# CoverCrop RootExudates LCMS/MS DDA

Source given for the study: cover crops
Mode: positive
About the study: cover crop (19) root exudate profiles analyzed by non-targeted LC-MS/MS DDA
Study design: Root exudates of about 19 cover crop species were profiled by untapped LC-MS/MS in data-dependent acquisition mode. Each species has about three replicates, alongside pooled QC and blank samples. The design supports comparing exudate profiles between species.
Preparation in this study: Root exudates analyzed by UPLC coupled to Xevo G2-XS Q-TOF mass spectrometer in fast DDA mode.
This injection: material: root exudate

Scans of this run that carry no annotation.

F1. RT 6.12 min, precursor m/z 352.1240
161.0984 = 55; 174.0201 = 54; 201.1235 = 100; 201.1725 = 78; 223.1483 = 35; 237.0207 = 37; 290.1941 = 40; 293.1724 = 71; 295.1573 = 45; 295.1908 = 42

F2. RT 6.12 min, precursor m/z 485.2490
112.1144 = 64; 159.1216 = 71; 211.1493 = 68; 247.0329 = 69; 284.0643 = 62; 353.1768 = 88; 381.1932 = 89; 442.2409 = 61; 467.3138 = 62; 468.2098 = 100

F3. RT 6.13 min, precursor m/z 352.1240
112.1152 = 13; 174.0183 = 100; 229.1651 = 13; 233.1137 = 15; 253.0647 = 16; 275.2065 = 26; 295.1621 = 24; 298.1623 = 13; 307.2103 = 29; 338.1537 = 13

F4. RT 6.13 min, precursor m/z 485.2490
108.0961 = 88; 125.0788 = 62; 187.1583 = 60; 245.1642 = 54; 295.2058 = 100; 363.1523 = 50; 386.1539 = 83; 416.4675 = 49; 456.3904 = 73; 467.3038 = 51

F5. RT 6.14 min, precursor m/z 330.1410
105.0699 = 18; 119.0881 = 9; 131.0869 = 5; 152.0345 = 100; 161.1373 = 5; 180.0668 = 6; 228.1039 = 9; 284.1633 = 17; 285.1701 = 6; 312.1689 = 5

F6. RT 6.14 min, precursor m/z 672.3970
134.0605 = 99; 152.0685 = 100; 152.0752 = 96; 153.0761 = 27; 203.1483 = 37; 209.1550 = 24; 221.1468 = 19; 221.1576 = 36; 239.1630 = 16; 239.1775 = 27

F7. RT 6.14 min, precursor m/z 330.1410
105.0711 = 13; 119.0851 = 11; 138.0549 = 14; 145.1009 = 6; 152.0348 = 100; 152.0760 = 6; 161.1333 = 6; 205.1252 = 6; 228.1023 = 17; 284.1699 = 29

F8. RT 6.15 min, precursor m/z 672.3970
134.0617 = 34; 152.0708 = 100; 221.1599 = 14; 239.1676 = 18; 352.1513 = 11; 515.3580 = 12; 564.9043 = 10; 631.3893 = 13; 632.3760 = 10; 672.4036 = 28

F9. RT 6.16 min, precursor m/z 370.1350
147.1194 = 51; 177.0643 = 55; 208.0229 = 90; 209.0312 = 54; 231.0452 = 47; 257.0770 = 41; 260.1626 = 41; 270.1208 = 44; 329.1237 = 44; 329.1358 = 100

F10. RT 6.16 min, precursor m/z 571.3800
215.1451 = 85; 223.1694 = 49; 453.3343 = 63; 454.1649 = 59; 471.3440 = 47; 471.7365 = 89; 472.3693 = 100; 473.3729 = 45; 531.2502 = 44; 544.7632 = 44

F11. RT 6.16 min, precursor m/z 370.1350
93.0758 = 32; 122.1062 = 40; 125.0982 = 43; 208.0209 = 100; 208.0327 = 48; 208.8181 = 21; 225.1511 = 24; 229.0838 = 20; 241.2664 = 20; 285.2397 = 21

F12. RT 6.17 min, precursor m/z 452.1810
185.1435 = 25; 340.2763 = 19; 393.1650 = 20; 412.1678 = 24; 416.1891 = 35; 423.3375 = 30; 434.1905 = 98; 434.2066 = 100; 435.1985 = 70; 435.2112 = 29

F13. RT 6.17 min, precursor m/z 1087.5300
515.2537 = 10; 652.1524 = 9; 699.0773 = 7; 702.9236 = 7; 903.0114 = 7; 958.3331 = 8; 1014.5886 = 11; 1023.3729 = 17; 1036.7274 = 13; 1087.5342 = 100

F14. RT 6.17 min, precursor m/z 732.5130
166.0891 = 65; 195.1256 = 59; 318.2381 = 87; 361.2192 = 67; 583.3387 = 49; 618.4883 = 57; 644.3673 = 100; 660.9829 = 49; 669.7921 = 46; 715.0860 = 47

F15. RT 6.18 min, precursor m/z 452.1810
189.1723 = 17; 317.0347 = 15; 390.2253 = 17; 406.2086 = 13; 416.1843 = 19; 434.1355 = 12; 434.1945 = 100; 434.2144 = 37; 435.1965 = 15; 435.2200 = 18

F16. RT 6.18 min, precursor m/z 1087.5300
486.1750 = 7; 760.8452 = 6; 864.2709 = 7; 895.3588 = 7; 921.4580 = 24; 940.8223 = 14; 942.8903 = 7; 956.7307 = 6; 1069.3702 = 6; 1087.5293 = 100

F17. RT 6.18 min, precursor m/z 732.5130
133.0917 = 8; 144.0765 = 4; 177.1151 = 3; 232.1281 = 5; 298.1706 = 7; 371.1242 = 4; 495.1990 = 5; 574.6719 = 3; 679.2766 = 3; 732.5231 = 100

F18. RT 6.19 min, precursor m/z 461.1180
149.0242 = 9; 161.0992 = 4; 189.0552 = 4; 207.0663 = 38; 215.0937 = 4; 247.0574 = 12; 247.0731 = 7; 265.1072 = 100; 266.1106 = 13; 407.2608 = 4

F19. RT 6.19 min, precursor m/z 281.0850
93.0690 = 56; 93.0738 = 46; 105.0693 = 65; 165.0897 = 46; 194.1576 = 49; 197.1114 = 53; 203.0649 = 65; 209.1057 = 49; 224.0686 = 100; 279.1020 = 54

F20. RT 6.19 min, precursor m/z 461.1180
144.0517 = 2; 149.0236 = 6; 189.0576 = 8; 207.0680 = 23; 208.0756 = 3; 215.0883 = 3; 247.0565 = 6; 265.1075 = 100; 266.1089 = 10; 369.2916 = 3

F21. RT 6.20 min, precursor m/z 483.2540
135.0820 = 63; 139.0751 = 89; 171.1240 = 60; 226.1983 = 64; 228.1699 = 100; 284.2202 = 58; 333.7723 = 67; 440.1591 = 67; 465.2832 = 54; 466.3435 = 77

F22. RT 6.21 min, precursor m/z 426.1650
211.0966 = 30; 285.1789 = 14; 285.1948 = 20; 364.1934 = 100; 365.1860 = 29; 390.1900 = 15; 392.1581 = 25; 393.1594 = 17; 408.1830 = 37; 408.2034 = 19

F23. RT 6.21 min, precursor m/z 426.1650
133.1022 = 30; 154.0579 = 36; 157.1097 = 35; 161.0968 = 30; 189.1347 = 31; 233.0951 = 28; 285.1859 = 62; 364.1915 = 100; 365.1904 = 71; 380.9115 = 32

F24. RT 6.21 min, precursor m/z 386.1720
141.0586 = 72; 199.1481 = 65; 225.1295 = 64; 241.1281 = 94; 246.1541 = 83; 256.1740 = 87; 258.1002 = 53; 280.1683 = 48; 341.1003 = 53; 345.1755 = 100

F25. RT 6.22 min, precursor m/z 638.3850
134.0541 = 6; 134.0625 = 19; 151.0595 = 31; 151.0683 = 37; 152.0703 = 100; 153.0714 = 13; 153.0812 = 7; 369.2953 = 5; 502.1161 = 8; 502.1343 = 10

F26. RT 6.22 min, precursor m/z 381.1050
114.0945 = 24; 171.0506 = 26; 179.0687 = 26; 225.1662 = 33; 227.1869 = 23; 299.1054 = 28; 317.1808 = 29; 323.1296 = 100; 339.3116 = 28; 341.1346 = 35

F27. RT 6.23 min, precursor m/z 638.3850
105.0584 = 7; 134.0565 = 11; 151.0635 = 58; 151.0726 = 12; 152.0710 = 100; 153.0749 = 12; 187.1260 = 6; 464.8410 = 9; 476.1426 = 5; 502.1267 = 17

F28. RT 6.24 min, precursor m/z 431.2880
147.1172 = 6; 157.1018 = 8; 253.1992 = 49; 253.2124 = 8; 254.2023 = 5; 271.2072 = 100; 272.2119 = 11; 391.1719 = 21; 413.3000 = 7; 414.3074 = 8

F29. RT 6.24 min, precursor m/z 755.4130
271.2112 = 12; 271.2267 = 9; 433.2588 = 36; 517.3201 = 13; 575.3594 = 98; 576.3660 = 28; 593.3688 = 100; 594.3713 = 26; 594.3894 = 8; 755.4172 = 11

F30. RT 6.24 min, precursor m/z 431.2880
109.1041 = 8; 121.1004 = 8; 157.1012 = 13; 159.1188 = 8; 253.1957 = 76; 254.1991 = 14; 271.2069 = 100; 272.2131 = 28; 391.1706 = 21; 413.3051 = 8

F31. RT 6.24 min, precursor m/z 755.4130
253.1954 = 15; 271.2099 = 21; 433.2571 = 34; 434.2629 = 8; 434.2766 = 12; 517.3210 = 6; 575.3588 = 93; 576.3635 = 31; 593.3699 = 100; 594.3720 = 49

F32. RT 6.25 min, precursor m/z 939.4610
310.1114 = 64; 509.3008 = 42; 525.1262 = 38; 625.4351 = 40; 665.3658 = 49; 665.8930 = 100; 754.2712 = 45; 788.2313 = 47; 917.6437 = 90; 922.4537 = 51

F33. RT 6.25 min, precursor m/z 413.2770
147.1139 = 6; 157.0990 = 6; 157.1077 = 19; 159.1160 = 9; 171.1179 = 7; 225.1615 = 7; 253.1987 = 100; 254.1981 = 7; 271.2042 = 10; 396.3010 = 6

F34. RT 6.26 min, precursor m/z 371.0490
88.0820 = 16; 146.0898 = 14; 225.0651 = 20; 269.0816 = 66; 269.0920 = 26; 290.1033 = 14; 325.0741 = 100; 326.0732 = 13; 328.0624 = 26; 356.0545 = 79

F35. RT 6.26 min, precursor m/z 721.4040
71.0541 = 13; 147.0668 = 22; 253.1960 = 46; 271.2058 = 18; 554.6292 = 13; 582.3852 = 14; 625.1613 = 15; 637.4559 = 12; 692.5466 = 12; 721.4072 = 100

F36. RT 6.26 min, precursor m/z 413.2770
95.0903 = 13; 143.0959 = 14; 152.0418 = 14; 161.1377 = 19; 253.1952 = 100; 253.2103 = 22; 254.2036 = 13; 271.2050 = 33; 373.1725 = 17; 373.1977 = 32

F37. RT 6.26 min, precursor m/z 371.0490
55.0645 = 68; 85.0468 = 85; 105.0340 = 74; 119.0893 = 52; 215.1437 = 46; 269.0842 = 67; 325.0769 = 88; 328.0581 = 95; 356.0666 = 100; 367.1902 = 69

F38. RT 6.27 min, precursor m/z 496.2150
130.0500 = 100; 130.0562 = 59; 301.2124 = 45; 301.2286 = 30; 302.2227 = 15; 349.1769 = 16; 349.1894 = 40; 419.1930 = 24; 419.2550 = 17; 460.2203 = 17

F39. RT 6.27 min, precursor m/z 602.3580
131.0775 = 69; 133.0919 = 100; 151.0696 = 70; 557.7935 = 53; 567.4031 = 66; 581.7567 = 70; 582.7850 = 59; 584.2880 = 59; 585.3685 = 62; 602.3507 = 57

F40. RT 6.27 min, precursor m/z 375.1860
121.0695 = 8; 160.0572 = 10; 167.0750 = 9; 281.1483 = 13; 294.1007 = 11; 302.2487 = 100; 317.1344 = 16; 335.1923 = 10; 357.1946 = 15; 375.1826 = 20

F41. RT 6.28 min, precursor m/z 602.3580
99.0504 = 56; 379.1930 = 56; 453.3438 = 40; 476.7148 = 35; 500.7213 = 100; 525.1053 = 37; 571.8157 = 35; 581.2586 = 54; 582.2591 = 56; 602.3525 = 79

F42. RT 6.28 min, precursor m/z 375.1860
105.0746 = 11; 249.1185 = 13; 274.1702 = 17; 286.1975 = 12; 302.2502 = 100; 317.2252 = 10; 357.2065 = 26; 358.2296 = 19; 358.2835 = 12; 375.1869 = 20

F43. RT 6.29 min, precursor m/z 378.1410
81.0612 = 64; 141.0561 = 57; 185.0960 = 100; 185.1347 = 69; 201.0921 = 59; 282.2634 = 56; 304.1312 = 61; 335.2263 = 66; 338.1848 = 74; 347.2213 = 61

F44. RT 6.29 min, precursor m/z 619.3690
105.0608 = 6; 133.0528 = 8; 134.0541 = 7; 134.0626 = 39; 151.0589 = 36; 151.0663 = 100; 152.0722 = 80; 254.0831 = 6; 468.3240 = 7; 469.3373 = 7

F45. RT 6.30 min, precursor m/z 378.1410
100.0806 = 100; 153.0481 = 51; 207.1147 = 54; 261.1751 = 49; 277.1630 = 68; 322.0923 = 70; 335.2396 = 54; 342.2915 = 80; 360.2885 = 58; 378.1419 = 45

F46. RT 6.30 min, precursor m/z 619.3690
104.0579 = 6; 134.0580 = 10; 134.0654 = 11; 151.0619 = 100; 151.0724 = 17; 152.0665 = 17; 152.0749 = 20; 153.0809 = 5; 398.0628 = 6; 525.8665 = 5

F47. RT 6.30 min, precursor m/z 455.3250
119.0869 = 17; 189.1641 = 57; 207.1777 = 100; 215.1422 = 18; 215.1515 = 23; 394.9956 = 18; 420.3197 = 19; 437.2717 = 47; 437.2842 = 19; 437.3466 = 78

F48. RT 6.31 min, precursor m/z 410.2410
114.0891 = 26; 120.0464 = 21; 235.1294 = 32; 235.1394 = 40; 322.1831 = 21; 328.1932 = 100; 346.2719 = 37; 369.2136 = 26; 375.3115 = 24; 410.2430 = 28

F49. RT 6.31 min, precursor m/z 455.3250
109.1007 = 25; 109.1101 = 27; 133.1043 = 30; 189.1636 = 51; 207.1682 = 27; 207.1792 = 91; 233.1557 = 52; 437.2722 = 37; 437.3450 = 100; 438.3458 = 25

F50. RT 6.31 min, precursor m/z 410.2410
81.0735 = 55; 160.9872 = 39; 172.0463 = 56; 208.1807 = 50; 235.1321 = 47; 254.1780 = 58; 328.1873 = 100; 329.1898 = 87; 369.1912 = 38; 370.2002 = 48

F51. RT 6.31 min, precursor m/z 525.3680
114.0940 = 100; 196.1740 = 42; 299.2067 = 26; 360.2791 = 22; 360.3024 = 28; 397.3136 = 24; 415.1420 = 23; 467.2240 = 27; 495.2480 = 43; 508.3269 = 21

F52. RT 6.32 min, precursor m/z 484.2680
166.0732 = 18; 175.1483 = 6; 205.1590 = 11; 345.2739 = 4; 422.1898 = 5; 423.2982 = 5; 466.2818 = 100; 467.2761 = 11; 467.2992 = 28; 484.2622 = 8

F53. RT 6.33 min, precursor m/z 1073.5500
418.3369 = 59; 529.2548 = 70; 593.1736 = 51; 734.4265 = 64; 881.3911 = 53; 906.3747 = 100; 921.2592 = 57; 1023.2427 = 64; 1037.4081 = 53; 1065.2538 = 89

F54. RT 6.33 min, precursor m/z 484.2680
166.0702 = 10; 175.1497 = 7; 205.1581 = 10; 241.1391 = 9; 247.1340 = 14; 466.1845 = 6; 466.2824 = 100; 467.2858 = 21; 467.3132 = 11; 467.3334 = 14

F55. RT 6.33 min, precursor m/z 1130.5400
183.1039 = 11; 354.1126 = 6; 505.3637 = 7; 836.3607 = 7; 941.0049 = 7; 1084.2653 = 7; 1090.2266 = 6; 1099.3375 = 6; 1101.4014 = 7; 1130.5339 = 100

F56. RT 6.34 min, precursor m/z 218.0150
91.0557 = 60; 101.0413 = 10; 115.0550 = 100; 116.0609 = 42; 117.0690 = 16; 143.0493 = 10; 144.0583 = 61; 145.0984 = 12; 171.0443 = 15; 172.0525 = 14

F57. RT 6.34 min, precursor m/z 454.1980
149.0225 = 22; 173.0668 = 18; 315.1881 = 25; 315.2089 = 24; 348.1700 = 19; 365.1825 = 100; 365.2530 = 24; 391.1914 = 19; 393.2832 = 23; 410.1773 = 19

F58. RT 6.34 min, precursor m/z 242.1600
157.0901 = 34; 171.1039 = 33; 172.1122 = 13; 185.1202 = 15; 198.1261 = 29; 199.1366 = 100; 200.1404 = 23; 200.1505 = 22; 213.1553 = 46; 226.1577 = 13

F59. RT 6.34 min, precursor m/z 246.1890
119.0850 = 49; 124.0952 = 48; 131.0910 = 100; 133.1044 = 52; 147.0740 = 50; 159.0832 = 70; 174.1330 = 68; 175.1362 = 76; 192.0811 = 56; 202.1604 = 53

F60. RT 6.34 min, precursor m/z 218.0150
91.0550 = 25; 105.0743 = 6; 114.0460 = 11; 115.0553 = 100; 116.0620 = 32; 117.0703 = 6; 143.0502 = 6; 143.0856 = 9; 144.0596 = 38; 171.0464 = 11

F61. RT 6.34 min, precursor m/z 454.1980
114.0847 = 41; 114.0998 = 43; 173.0480 = 39; 175.1469 = 62; 210.0441 = 50; 315.2008 = 46; 327.2475 = 46; 365.1799 = 43; 366.1991 = 43; 436.2237 = 100

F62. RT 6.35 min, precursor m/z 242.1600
171.1026 = 12; 184.1159 = 35; 185.1016 = 12; 185.1241 = 14; 186.1310 = 12; 199.1375 = 100; 200.1293 = 13; 212.1521 = 14; 226.1584 = 14; 227.1667 = 14

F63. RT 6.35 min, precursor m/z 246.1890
117.0724 = 69; 124.0860 = 43; 124.0927 = 100; 125.0387 = 86; 145.1102 = 49; 177.0642 = 45; 203.1763 = 49; 204.0861 = 48; 216.1812 = 47; 231.2030 = 44

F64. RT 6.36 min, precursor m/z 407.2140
181.0954 = 21; 253.1652 = 33; 263.1367 = 20; 348.2010 = 23; 349.2039 = 31; 389.2120 = 21; 389.2306 = 82; 390.2178 = 21; 390.2439 = 48; 407.2133 = 100

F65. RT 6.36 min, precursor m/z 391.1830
127.0518 = 36; 149.0233 = 100; 150.0273 = 57; 165.1369 = 29; 207.0715 = 94; 208.0767 = 47; 298.0509 = 36; 350.1918 = 35; 361.2021 = 30; 373.1979 = 65

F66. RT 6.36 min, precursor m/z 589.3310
105.0446 = 13; 187.1472 = 20; 205.1622 = 29; 254.1244 = 23; 364.1583 = 17; 490.1128 = 36; 508.1049 = 16; 508.1207 = 52; 531.3044 = 45; 589.3278 = 100

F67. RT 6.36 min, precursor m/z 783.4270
134.0603 = 2; 134.0735 = 2; 325.2715 = 3; 386.2829 = 3; 411.0637 = 3; 645.1292 = 4; 675.2645 = 4; 736.4326 = 5; 762.7231 = 3; 783.4330 = 100

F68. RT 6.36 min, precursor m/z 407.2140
205.1234 = 37; 331.1787 = 40; 332.2226 = 89; 365.0721 = 49; 366.1819 = 43; 372.2146 = 51; 389.2142 = 35; 389.2315 = 84; 389.2453 = 99; 390.2475 = 100

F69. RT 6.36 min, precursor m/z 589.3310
371.0733 = 26; 403.2957 = 14; 410.1925 = 17; 462.1179 = 19; 465.0544 = 13; 468.3156 = 14; 490.1049 = 74; 508.1237 = 100; 531.3102 = 24; 532.3132 = 29

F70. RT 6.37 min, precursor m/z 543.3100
269.1931 = 8; 285.1906 = 7; 403.2164 = 7; 414.2293 = 26; 461.2657 = 100; 462.2607 = 7; 462.2787 = 20; 485.2972 = 11; 485.3182 = 9; 498.2686 = 7

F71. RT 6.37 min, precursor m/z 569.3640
183.1230 = 44; 187.1492 = 44; 201.1641 = 40; 205.1612 = 91; 213.1297 = 65; 223.1693 = 72; 223.1820 = 53; 451.3196 = 56; 469.3312 = 100; 469.3532 = 65

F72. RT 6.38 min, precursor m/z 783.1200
235.0693 = 51; 298.0900 = 41; 355.1750 = 62; 381.1401 = 45; 395.2244 = 44; 459.1505 = 56; 559.0461 = 44; 677.5498 = 50; 689.4943 = 47; 783.1260 = 100

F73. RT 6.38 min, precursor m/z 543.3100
298.2202 = 6; 342.2009 = 6; 344.1877 = 6; 403.2256 = 20; 414.2264 = 18; 461.2660 = 100; 462.2687 = 20; 462.2822 = 8; 485.3041 = 30; 486.3081 = 12

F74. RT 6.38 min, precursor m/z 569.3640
147.0864 = 37; 183.1172 = 37; 187.1523 = 73; 205.1591 = 81; 213.1286 = 99; 223.1666 = 38; 223.1758 = 73; 451.3206 = 100; 469.3349 = 63; 529.2714 = 35

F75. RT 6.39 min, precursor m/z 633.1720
240.0738 = 21; 317.1188 = 36; 344.0954 = 31; 348.0855 = 25; 450.1355 = 35; 478.1314 = 100; 496.1412 = 66; 497.1476 = 27; 615.1812 = 56; 616.1890 = 23

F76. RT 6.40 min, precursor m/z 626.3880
116.0501 = 8; 134.0603 = 41; 147.1209 = 4; 152.0708 = 100; 152.0788 = 22; 153.0763 = 5; 184.0796 = 5; 309.6727 = 3; 545.2170 = 3; 608.3871 = 3

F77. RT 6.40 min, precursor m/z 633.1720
211.0802 = 14; 317.1166 = 18; 348.0866 = 21; 478.1304 = 100; 478.1518 = 15; 479.1423 = 39; 496.1462 = 51; 497.1458 = 24; 615.1733 = 25; 615.1982 = 22

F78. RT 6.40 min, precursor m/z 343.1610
69.0350 = 49; 105.0747 = 59; 160.0846 = 45; 178.1033 = 43; 179.1177 = 43; 189.1329 = 100; 237.1705 = 47; 238.1847 = 52; 281.1917 = 45; 303.1619 = 45

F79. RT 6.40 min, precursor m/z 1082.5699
152.0720 = 100; 259.0965 = 16; 457.3286 = 43; 475.3416 = 76; 476.3480 = 42; 626.4011 = 37; 626.4236 = 37; 627.4286 = 15; 758.4456 = 30; 949.2535 = 19

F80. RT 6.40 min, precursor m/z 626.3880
129.0673 = 6; 134.0599 = 53; 135.0698 = 8; 137.0734 = 7; 152.0720 = 100; 257.2382 = 11; 265.1175 = 6; 363.0947 = 13; 616.1274 = 11; 617.9725 = 8

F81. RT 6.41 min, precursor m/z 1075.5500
219.1354 = 5; 219.1438 = 5; 319.1885 = 8; 337.2018 = 100; 338.2050 = 19; 338.2230 = 3; 619.3799 = 11; 619.4014 = 13; 620.3964 = 18; 1075.5365 = 8

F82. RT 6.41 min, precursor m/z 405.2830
123.1153 = 81; 147.1193 = 65; 193.0899 = 54; 232.1060 = 51; 265.2016 = 94; 317.1670 = 50; 323.2338 = 92; 387.2299 = 55; 388.2152 = 100; 392.3055 = 58

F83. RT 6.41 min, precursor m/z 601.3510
201.1375 = 37; 219.1410 = 43; 239.0871 = 34; 247.1786 = 100; 333.0982 = 37; 419.2382 = 48; 502.1336 = 33; 574.3887 = 44; 584.3827 = 49; 601.3566 = 58

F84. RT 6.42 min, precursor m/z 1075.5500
219.1385 = 6; 319.2005 = 4; 337.2023 = 100; 337.2256 = 6; 338.1985 = 4; 338.2127 = 8; 619.3867 = 21; 620.3928 = 19; 838.4498 = 4; 1075.5541 = 5

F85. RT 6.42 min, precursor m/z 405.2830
224.0631 = 41; 267.2283 = 43; 323.2377 = 100; 345.1614 = 46; 345.1943 = 49; 365.1952 = 55; 365.2072 = 44; 370.2254 = 48; 387.2242 = 50; 388.2146 = 64

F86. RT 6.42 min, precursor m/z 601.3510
99.0473 = 76; 133.0878 = 77; 149.1072 = 45; 159.1230 = 100; 219.1425 = 46; 235.1805 = 45; 247.1715 = 71; 561.2980 = 45; 564.3005 = 44; 583.2433 = 83

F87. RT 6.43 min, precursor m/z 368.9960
137.0590 = 13; 171.1230 = 7; 189.1276 = 8; 283.1335 = 7; 287.1074 = 7; 315.0684 = 100; 316.0724 = 30; 351.0424 = 73; 351.0547 = 21; 352.0520 = 15

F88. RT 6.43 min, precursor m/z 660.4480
109.0690 = 11; 151.1210 = 6; 189.0620 = 8; 245.1396 = 7; 277.1891 = 8; 410.3160 = 10; 413.2469 = 8; 507.2873 = 25; 513.3886 = 9; 660.4518 = 100

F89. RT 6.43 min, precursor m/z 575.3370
217.1292 = 61; 253.1986 = 71; 271.2265 = 72; 300.2278 = 94; 359.6929 = 87; 378.2472 = 60; 385.0061 = 66; 401.3215 = 100; 558.2862 = 60; 566.9524 = 67

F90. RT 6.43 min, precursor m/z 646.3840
99.0439 = 100; 117.0554 = 50; 133.0842 = 29; 157.1298 = 29; 177.1258 = 70; 232.1683 = 32; 629.3783 = 60; 631.9338 = 26; 638.2854 = 29; 646.3823 = 32

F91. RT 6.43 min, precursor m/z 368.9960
182.1544 = 10; 253.0565 = 10; 287.9059 = 10; 315.0667 = 100; 316.0691 = 22; 323.0998 = 11; 329.1648 = 10; 343.0782 = 10; 351.0400 = 51; 352.0430 = 25

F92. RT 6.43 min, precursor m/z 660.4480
143.0961 = 59; 237.1268 = 41; 299.1076 = 44; 401.1954 = 46; 404.2468 = 46; 441.3355 = 39; 458.7649 = 46; 483.2411 = 100; 640.2855 = 56; 643.3369 = 46

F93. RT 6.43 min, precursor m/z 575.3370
192.1836 = 20; 236.1642 = 18; 238.2077 = 28; 278.1239 = 33; 332.1057 = 18; 477.3891 = 18; 516.3047 = 23; 548.1194 = 24; 557.3060 = 17; 575.3336 = 100

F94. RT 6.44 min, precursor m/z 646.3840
89.0589 = 19; 99.0443 = 100; 143.1085 = 18; 296.0366 = 19; 361.0313 = 23; 547.3212 = 12; 560.6841 = 18; 561.7547 = 15; 629.3778 = 24; 630.3815 = 25

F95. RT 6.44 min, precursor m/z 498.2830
134.1127 = 4; 157.0713 = 4; 180.0878 = 13; 238.0159 = 3; 264.1656 = 3; 265.1211 = 4; 266.2232 = 5; 480.2975 = 100; 481.2990 = 19; 498.2894 = 14

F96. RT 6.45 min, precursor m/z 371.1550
91.0537 = 51; 151.0709 = 64; 160.0898 = 92; 174.0775 = 56; 206.7780 = 63; 229.1657 = 69; 273.1653 = 100; 293.0909 = 82; 295.1685 = 91; 316.0850 = 61

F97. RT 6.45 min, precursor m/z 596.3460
121.0642 = 68; 133.0750 = 58; 148.0501 = 59; 165.0904 = 84; 191.1607 = 55; 209.1124 = 98; 297.2399 = 74; 297.2615 = 55; 552.3060 = 100; 553.3016 = 51

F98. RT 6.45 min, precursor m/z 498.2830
95.0903 = 3; 233.9926 = 3; 343.1207 = 3; 417.2385 = 2; 457.2268 = 3; 480.2245 = 3; 480.2966 = 100; 481.0771 = 2; 481.2947 = 9; 481.3170 = 8

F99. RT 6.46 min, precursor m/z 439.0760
171.0720 = 60; 215.0346 = 100; 235.1311 = 59; 269.1544 = 57; 270.2138 = 52; 287.2020 = 56; 309.1874 = 62; 339.2171 = 76; 396.3487 = 60; 421.2665 = 61

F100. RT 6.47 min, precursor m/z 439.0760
120.0689 = 59; 135.1182 = 51; 159.1200 = 65; 167.1077 = 100; 193.0426 = 58; 238.1411 = 58; 382.6714 = 64; 399.1443 = 48; 404.3282 = 66; 424.1606 = 93
